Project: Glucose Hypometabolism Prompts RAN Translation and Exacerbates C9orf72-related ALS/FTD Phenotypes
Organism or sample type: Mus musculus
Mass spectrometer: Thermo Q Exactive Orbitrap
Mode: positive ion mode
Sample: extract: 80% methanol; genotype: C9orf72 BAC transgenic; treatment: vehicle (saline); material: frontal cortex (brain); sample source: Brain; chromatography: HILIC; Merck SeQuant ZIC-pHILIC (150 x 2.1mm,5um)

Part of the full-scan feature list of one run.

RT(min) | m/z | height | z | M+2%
8.12 | 188.054 | 3.3e4 | - | -
8.12 | 168.076 | 2.8e4 | - | -
8.12 | 89.071 | 2.7e4 | - | -
8.14 | 88.075 | 3.6e5 | - | -
8.14 | 94.065 | 2.2e5 | - | -
8.14 | 217.154 | 1.9e5 | - | -
8.14 | 160.034 | 1.3e5 | - | -
8.14 | 128.081 | 4.4e4 | - | -
8.14 | 160.107 | 4.2e4 | - | -
8.14 | 214.038 | 3.8e4 | - | -
8.14 | 153.040 | 3.7e4 | - | -
8.14 | 153.053 | 3.2e4 | - | -
8.14 | 567.188 | 3.1e4 | - | -
8.14 | 175.118 | 3.0e4 | - | -
8.14 | 140.081 | 2.6e4 | - | -
8.14 | 334.159 | 2.4e4 | - | -
8.14 | 225.195 | 2.3e4 | - | -
8.16 | 347.093 | 1.5e5 | 1 | -
8.16 | 182.084 | 1.4e5 | - | -
8.16 | 328.061 | 1.2e5 | - | -
8.16 | 138.037 | 1.2e5 | - | -
8.16 | 342.151 | 8.2e4 | - | -
8.16 | 250.050 | 8.0e4 | - | -
8.16 | 277.046 | 5.8e4 | - | -
8.16 | 589.170 | 4.7e4 | - | -
8.16 | 226.090 | 4.2e4 | - | -
8.16 | 157.076 | 3.7e4 | - | -
8.16 | 125.090 | 3.4e4 | - | -
8.16 | 423.092 | 3.4e4 | - | -
8.16 | 104.090 | 3.4e4 | - | -
8.16 | 183.024 | 2.9e4 | - | -
8.16 | 143.125 | 2.8e4 | - | -
8.16 | 464.068 | 2.6e4 | - | -
8.16 | 138.049 | 2.4e4 | - | -
8.18 | 158.092 | 1.2e5 | - | -
8.18 | 610.181 | 4.5e4 | - | -
8.18 | 184.045 | 3.7e4 | - | -
8.18 | 224.087 | 3.7e4 | - | -
8.18 | 207.080 | 2.7e4 | - | -
8.20 | 104.134 | 7.1e4 | - | -
8.20 | 208.074 | 6.8e4 | - | -
8.20 | 164.091 | 3.8e4 | - | -
8.20 | 537.163 | 3.0e4 | - | -
8.20 | 263.060 | 2.7e4 | - | -
8.22 | 219.097 | 3.1e5 | 1 | -
8.22 | 180.044 | 1.0e5 | - | -
8.22 | 146.018 | 4.2e4 | - | -
8.22 | 104.081 | 2.9e4 | - | -
8.22 | 100.039 | 2.8e4 | - | -
8.22 | 392.150 | 2.5e4 | - | -
8.22 | 104.221 | 2.3e4 | - | -
8.22 | 223.051 | 2.2e4 | - | -
8.24 | 147.117 | 2.4e5 | - | -
8.24 | 223.057 | 1.4e5 | - | -
8.24 | 710.133 | 4.1e4 | - | -
8.24 | 161.091 | 3.3e4 | - | -
8.24 | 247.003 | 3.0e4 | - | -
8.24 | 97.039 | 3.0e4 | - | -
8.24 | 134.060 | 2.8e4 | - | -
8.26 | 241.078 | 1.8e5 | - | -
8.26 | 688.153 | 1.5e5 | 1 | -
8.26 | 149.117 | 7.4e4 | - | -
8.26 | 339.016 | 2.7e4 | - | -
8.28 | 359.102 | 1.5e5 | - | -
8.28 | 202.122 | 1.1e5 | - | -
8.28 | 112.039 | 3.5e4 | - | -
8.28 | 107.114 | 3.5e4 | - | -
8.28 | 611.181 | 2.9e4 | - | -
8.30 | 324.127 | 6.5e4 | - | -
8.30 | 226.047 | 4.3e4 | - | -
8.30 | 158.081 | 3.6e4 | - | -
8.30 | 346.109 | 3.5e4 | - | -
8.30 | 119.060 | 3.4e4 | - | -
8.30 | 207.206 | 3.2e4 | - | -
8.30 | 218.986 | 2.7e4 | - | -
8.32 | 190.143 | 2.3e5 | 1 | -
8.32 | 274.091 | 4.3e4 | - | -
8.32 | 292.101 | 3.0e4 | - | -
8.34 | 347.155 | 7.9e4 | - | -
8.34 | 132.065 | 3.3e4 | - | -
8.34 | 303.055 | 3.0e4 | - | -
8.34 | 249.015 | 2.8e4 | - | -
8.34 | 139.122 | 2.5e4 | - | -
8.34 | 147.076 | 2.2e4 | - | -
8.36 | 269.043 | 7.5e4 | - | -
8.36 | 310.069 | 5.2e4 | - | -
8.36 | 360.046 | 5.0e4 | - | -
8.36 | 363.066 | 3.5e4 | - | -
8.36 | 214.005 | 2.2e4 | - | -
8.38 | 139.017 | 1.2e5 | - | -
8.38 | 174.013 | 1.1e5 | - | -
8.38 | 104.122 | 8.1e4 | - | -
8.38 | 325.037 | 7.0e4 | - | -
8.38 | 215.039 | 6.9e4 | - | -
8.38 | 250.050 | 6.5e4 | - | -
8.38 | 104.090 | 5.4e4 | - | -
8.38 | 369.136 | 5.3e4 | - | -
8.38 | 215.063 | 5.1e4 | - | -
8.38 | 166.054 | 4.4e4 | - | -
8.38 | 253.066 | 3.5e4 | - | -
8.38 | 216.160 | 3.1e4 | - | -
8.38 | 214.144 | 3.1e4 | - | -
8.38 | 218.033 | 3.1e4 | - | -
8.38 | 127.060 | 3.0e4 | - | -
8.38 | 111.091 | 2.9e4 | - | -
8.38 | 216.048 | 2.8e4 | - | -
8.40 | 143.081 | 3.3e5 | - | -
8.40 | 175.022 | 1.1e5 | - | -
8.40 | 141.065 | 9.8e4 | - | -
8.40 | 197.004 | 9.7e4 | - | -
8.40 | 291.025 | 7.1e4 | - | -
8.40 | 191.102 | 5.1e4 | - | -
8.40 | 104.076 | 4.3e4 | - | -
8.40 | 332.001 | 3.0e4 | - | -
8.40 | 291.068 | 2.7e4 | - | -
8.40 | 294.092 | 2.5e4 | - | -
8.43 | 280.138 | 1.2e5 | - | -
8.43 | 310.175 | 1.1e5 | - | -
8.43 | 247.078 | 6.5e4 | - | -
8.43 | 244.078 | 5.8e4 | - | -
8.43 | 179.048 | 4.3e4 | - | -
8.43 | 180.978 | 3.6e4 | - | -
8.43 | 371.149 | 3.1e4 | - | -
8.43 | 130.122 | 3.0e4 | - | -
8.43 | 145.985 | 2.5e4 | - | -
8.45 | 189.123 | 1.7e5 | - | -
8.45 | 227.113 | 9.6e4 | - | -
8.45 | 104.992 | 8.3e4 | - | -
8.45 | 369.211 | 7.5e4 | - | -
8.45 | 137.065 | 4.5e4 | - | -
8.45 | 156.076 | 4.2e4 | - | -
8.47 | 146.081 | 2.8e5 | - | -
8.47 | 175.107 | 1.6e5 | - | -
8.47 | 186.184 | 6.7e4 | - | -
8.47 | 179.994 | 5.0e4 | - | -
8.47 | 129.102 | 3.9e4 | - | -
8.47 | 357.212 | 2.1e4 | - | -
8.49 | 184.094 | 1.2e5 | - | -
8.49 | 144.065 | 1.0e5 | - | -
8.49 | 161.130 | 6.8e4 | - | -
8.49 | 103.039 | 5.5e4 | - | -
8.49 | 256.015 | 2.2e4 | - | -
8.51 | 211.068 | 2.6e5 | - | -
8.51 | 147.114 | 9.7e4 | - | -
8.51 | 179.063 | 7.4e4 | - | -
8.51 | 100.112 | 6.2e4 | - | -
8.51 | 84.057 | 6.1e4 | - | -
8.53 | 212.127 | 2.2e5 | - | -
8.53 | 185.021 | 7.0e4 | - | -
8.53 | 228.231 | 3.1e4 | - | -
8.59 | 189.086 | 2.5e5 | - | -
8.59 | 245.179 | 2.0e5 | - | -
8.59 | 221.185 | 7.9e4 | - | -
8.59 | 172.060 | 2.5e4 | - | -
8.61 | 262.980 | 1.0e5 | - | -
8.63 | 104.100 | 3.9e5 | - | -
8.63 | 104.114 | 3.7e5 | - | -
8.65 | 104.117 | 2.3e5 | - | -
8.65 | 104.122 | 1.6e5 | - | -
8.65 | 124.075 | 1.6e5 | - | -
8.65 | 104.080 | 1.5e5 | - | -
8.65 | 104.120 | 1.4e5 | - | -
8.65 | 166.051 | 1.1e5 | - | -
8.65 | 133.105 | 6.2e4 | - | -
8.67 | 200.022 | 2.5e5 | - | -
8.67 | 104.092 | 1.5e5 | - | -
8.69 | 204.994 | 9.0e4 | - | -
8.69 | 302.030 | 5.1e4 | - | -
8.69 | 145.133 | 4.6e4 | - | -
8.71 | 140.001 | 2.0e5 | - | -
8.71 | 226.044 | 2.0e5 | - | -
8.71 | 147.117 | 1.9e5 | - | -
8.71 | 217.154 | 1.7e5 | - | -
8.71 | 147.043 | 1.3e5 | - | -
8.71 | 144.101 | 1.1e5 | - | -
8.71 | 119.049 | 1.0e5 | - | -
8.71 | 118.065 | 7.1e4 | - | -
8.71 | 261.143 | 5.0e4 | - | -
8.71 | 167.012 | 3.4e4 | - | -
8.71 | 321.074 | 3.1e4 | - | -
8.73 | 123.043 | 1.7e5 | - | -
8.73 | 343.056 | 4.5e4 | - | -
8.73 | 327.078 | 3.6e4 | - | -
8.73 | 220.970 | 3.1e4 | - | -
8.75 | 144.065 | 1.8e5 | - | -
8.75 | 223.107 | 9.8e4 | - | -
8.75 | 122.071 | 6.8e4 | - | -
8.75 | 280.048 | 6.5e4 | - | -
8.75 | 102.066 | 4.2e4 | - | -
8.75 | 208.990 | 4.0e4 | - | -
8.75 | 164.070 | 4.0e4 | - | -
8.75 | 329.004 | 3.9e4 | - | -
8.75 | 124.024 | 3.5e4 | - | -
8.75 | 257.123 | 3.5e4 | - | -
8.75 | 137.059 | 3.1e4 | - | -
8.75 | 161.128 | 3.0e4 | - | -
8.75 | 164.119 | 2.9e4 | - | -
8.77 | 180.044 | 1.0e5 | - | -
8.77 | 106.045 | 5.3e4 | - | -
8.77 | 206.027 | 5.2e4 | - | -
8.77 | 144.047 | 4.7e4 | - | -
8.77 | 258.107 | 4.4e4 | - | -
8.77 | 150.112 | 4.2e4 | - | -
8.77 | 135.055 | 3.6e4 | - | -
8.77 | 191.163 | 3.1e4 | - | -
8.77 | 305.097 | 3.0e4 | - | -
8.77 | 216.160 | 2.8e4 | - | -
8.77 | 182.091 | 2.4e4 | - | -
8.77 | 234.169 | 2.3e4 | - | -
8.79 | 132.076 | 2.6e5 | - | -
8.79 | 116.107 | 2.3e5 | - | -
8.79 | 179.994 | 5.0e4 | - | -
8.79 | 206.991 | 5.0e4 | - | -
8.79 | 207.158 | 4.9e4 | - | -
8.79 | 240.065 | 3.9e4 | - | -
8.79 | 156.101 | 3.4e4 | - | -
8.79 | 79.989 | 2.9e4 | - | -
8.79 | 225.028 | 2.7e4 | - | -
8.79 | 100.039 | 2.6e4 | - | -
8.79 | 248.026 | 2.1e4 | - | -
8.82 | 225.071 | 1.6e5 | - | -
8.82 | 143.081 | 1.1e5 | - | -
8.82 | 115.086 | 7.6e4 | - | -
8.82 | 183.073 | 5.1e4 | - | -
8.82 | 120.102 | 4.9e4 | - | -
8.82 | 247.003 | 4.1e4 | - | -
8.82 | 218.033 | 3.4e4 | - | -
8.82 | 227.069 | 3.2e4 | - | -
8.82 | 246.144 | 2.8e4 | - | -
8.82 | 130.122 | 2.7e4 | - | -
8.82 | 158.012 | 2.5e4 | - | -
8.82 | 183.024 | 2.3e4 | - | -
8.84 | 144.065 | 2.6e5 | - | -
8.84 | 100.112 | 1.6e5 | - | -
8.84 | 146.165 | 1.2e5 | - | -
8.84 | 185.114 | 5.9e4 | - | -
8.84 | 349.109 | 5.5e4 | - | -
8.84 | 304.174 | 4.8e4 | - | -
8.84 | 184.045 | 4.6e4 | - | -
8.84 | 144.927 | 4.3e4 | - | -
8.84 | 226.090 | 4.0e4 | - | -
8.84 | 244.057 | 3.3e4 | - | -
8.84 | 187.180 | 3.1e4 | - | -
8.84 | 94.065 | 3.0e4 | - | -
8.84 | 244.931 | 2.5e4 | - | -
8.84 | 267.106 | 2.4e4 | - | -
8.84 | 134.060 | 2.4e4 | - | -
8.84 | 392.286 | 2.3e4 | - | -
8.84 | 164.081 | 2.2e4 | - | -
8.86 | 357.212 | 6.9e4 | - | -
8.86 | 207.077 | 4.9e4 | - | -
8.86 | 184.107 | 4.6e4 | - | -
8.86 | 244.093 | 4.4e4 | - | -
8.86 | 123.078 | 4.2e4 | - | -
8.86 | 160.096 | 3.9e4 | - | -
8.86 | 304.007 | 3.7e4 | - | -
8.86 | 684.199 | 3.1e4 | 1 | -
8.86 | 118.122 | 2.2e4 | - | -
8.88 | 157.097 | 3.9e4 | - | -
8.88 | 142.086 | 3.4e4 | - | -
8.88 | 141.102 | 3.0e4 | - | -
8.88 | 127.122 | 2.8e4 | - | -
8.88 | 179.048 | 2.7e4 | - | -
8.88 | 185.064 | 2.7e4 | - | -
8.88 | 200.058 | 2.6e4 | - | -
8.90 | 134.117 | 3.4e5 | 1 | -
8.90 | 314.181 | 6.6e4 | - | -
8.90 | 333.167 | 5.2e4 | - | -
8.90 | 334.973 | 4.6e4 | - | -
8.90 | 131.117 | 4.4e4 | - | -
8.90 | 140.037 | 3.1e4 | - | -
8.90 | 119.060 | 3.1e4 | - | -
8.90 | 153.102 | 2.9e4 | - | -
8.90 | 143.117 | 2.7e4 | - | -
8.90 | 140.081 | 2.4e4 | - | -
8.90 | 272.026 | 2.3e4 | - | -
8.90 | 76.039 | 2.1e4 | - | -
8.92 | 112.999 | 3.0e5 | - | -
8.92 | 209.018 | 2.1e5 | - | -
8.92 | 231.000 | 2.1e5 | - | -
8.92 | 224.112 | 2.0e5 | 1 | -
8.92 | 100.075 | 1.5e5 | - | -
8.92 | 154.026 | 1.5e5 | - | -
8.92 | 121.039 | 8.5e4 | - | -
8.92 | 204.122 | 7.4e4 | - | -
8.92 | 155.081 | 6.4e4 | - | -
8.92 | 180.101 | 5.9e4 | - | -
8.92 | 227.113 | 4.5e4 | - | -
8.92 | 123.091 | 4.4e4 | - | -
8.92 | 112.039 | 3.6e4 | - | -
8.92 | 180.076 | 3.3e4 | - | -
8.92 | 140.047 | 3.2e4 | - | -
8.92 | 417.028 | 3.2e4 | - | -
8.92 | 246.973 | 3.1e4 | - | -
8.92 | 204.063 | 2.9e4 | - | -
8.92 | 306.985 | 2.8e4 | - | -
8.92 | 162.008 | 2.5e4 | - | -
8.92 | 230.230 | 2.4e4 | - | -
8.92 | 307.036 | 2.3e4 | - | -
8.92 | 288.165 | 2.2e4 | - | -
8.94 | 181.162 | 9.3e4 | - | -
8.94 | 184.071 | 8.6e4 | - | -
8.94 | 352.122 | 6.3e4 | - | -
8.94 | 312.991 | 4.5e4 | - | -
8.94 | 96.063 | 3.5e4 | - | -
8.94 | 326.030 | 3.3e4 | - | -
8.94 | 291.008 | 3.1e4 | - | -
8.94 | 260.043 | 2.5e4 | - | -
8.94 | 178.107 | 2.4e4 | - | -
8.94 | 286.995 | 2.4e4 | - | -
8.94 | 188.127 | 2.1e4 | - | -
8.94 | 226.154 | 2.1e4 | - | -
8.96 | 213.123 | 7.4e4 | - | -
8.96 | 171.089 | 5.7e4 | - | -
8.96 | 129.102 | 4.9e4 | - | -
8.96 | 182.092 | 3.7e4 | - | -
8.96 | 153.065 | 3.6e4 | - | -
8.96 | 107.049 | 3.0e4 | - | -
8.96 | 285.154 | 2.7e4 | - | -
8.96 | 272.133 | 2.6e4 | - | -
8.96 | 163.139 | 2.6e4 | - | -
8.99 | 84.081 | 3.1e5 | 1 | -
8.99 | 197.089 | 1.6e5 | - | -
8.99 | 87.044 | 3.6e4 | - | -
8.99 | 180.978 | 3.2e4 | - | -
8.99 | 150.091 | 2.5e4 | - | -
8.99 | 163.125 | 2.4e4 | - | -
9.01 | 230.113 | 9.2e4 | - | -
9.01 | 112.075 | 5.5e4 | - | -
9.01 | 231.133 | 4.8e4 | - | -
9.01 | 250.050 | 3.7e4 | - | -
9.01 | 152.081 | 2.9e4 | - | -
9.01 | 92.070 | 2.9e4 | - | -
9.01 | 139.122 | 2.4e4 | - | -
9.01 | 170.098 | 2.2e4 | - | -
9.03 | 177.086 | 7.9e4 | - | -
9.03 | 340.197 | 7.0e4 | - | -
9.03 | 169.097 | 4.1e4 | - | -
9.03 | 146.018 | 3.7e4 | - | -
9.03 | 117.065 | 3.6e4 | - | -
9.03 | 270.147 | 3.4e4 | - | -
9.03 | 172.133 | 3.1e4 | - | -
9.03 | 147.983 | 2.6e4 | - | -
9.03 | 200.102 | 2.5e4 | - | -
9.03 | 164.091 | 2.3e4 | - | -
9.05 | 218.113 | 1.2e5 | - | -
9.05 | 277.088 | 1.2e5 | - | -
9.05 | 294.144 | 7.0e4 | - | -
9.05 | 406.130 | 5.6e4 | - | -
9.05 | 122.060 | 4.5e4 | - | -
9.05 | 148.060 | 4.1e4 | - | -
9.05 | 154.049 | 3.6e4 | - | -
9.05 | 509.146 | 2.5e4 | - | -
9.05 | 281.053 | 2.4e4 | - | -
9.05 | 241.154 | 2.3e4 | - | -
9.05 | 208.132 | 2.3e4 | - | -
9.07 | 176.128 | 3.5e5 | 1 | 4
9.07 | 205.068 | 2.4e5 | - | -
9.07 | 347.094 | 4.9e4 | - | -
9.07 | 441.153 | 2.9e4 | - | -
9.07 | 229.117 | 2.8e4 | - | -
9.07 | 287.981 | 2.7e4 | - | -
9.07 | 165.136 | 2.3e4 | - | -
9.07 | 504.190 | 2.2e4 | - | -
9.09 | 268.103 | 2.3e5 | - | -
9.09 | 258.109 | 1.5e5 | - | -
9.09 | 103.086 | 1.4e5 | - | -
9.09 | 190.107 | 7.0e4 | - | -
9.09 | 211.996 | 4.7e4 | - | -
9.09 | 108.068 | 4.7e4 | - | -
9.09 | 99.055 | 4.5e4 | - | -
9.09 | 241.129 | 3.6e4 | - | -
9.09 | 145.097 | 3.4e4 | - | -
9.09 | 144.076 | 2.9e4 | - | -
9.09 | 274.186 | 2.4e4 | - | -
9.09 | 215.063 | 2.3e4 | - | -
9.11 | 170.969 | 1.3e5 | - | -
9.11 | 152.070 | 7.3e4 | - | -
9.11 | 596.215 | 7.1e4 | 1 | -
9.11 | 160.071 | 6.1e4 | - | -
9.11 | 158.165 | 4.1e4 | - | -
9.11 | 235.128 | 3.4e4 | - | -
9.11 | 187.107 | 2.9e4 | - | -
9.11 | 174.112 | 2.7e4 | - | -
9.11 | 186.943 | 2.3e4 | - | -
9.13 | 203.014 | 4.2e4 | - | -
9.13 | 125.107 | 3.3e4 | - | -
9.13 | 189.123 | 3.1e4 | - | -
9.13 | 170.081 | 2.5e4 | - | -
9.13 | 163.125 | 2.3e4 | - | -
9.16 | 174.033 | 2.0e5 | - | -
9.16 | 90.091 | 1.4e5 | - | -
9.16 | 140.070 | 7.2e4 | - | -
9.16 | 284.134 | 7.1e4 | - | -
9.16 | 150.054 | 6.0e4 | - | -
9.16 | 167.081 | 5.9e4 | - | -
9.16 | 191.102 | 4.6e4 | - | -
9.16 | 113.107 | 4.3e4 | - | -
9.16 | 158.081 | 4.0e4 | - | -
9.16 | 204.097 | 3.7e4 | - | -
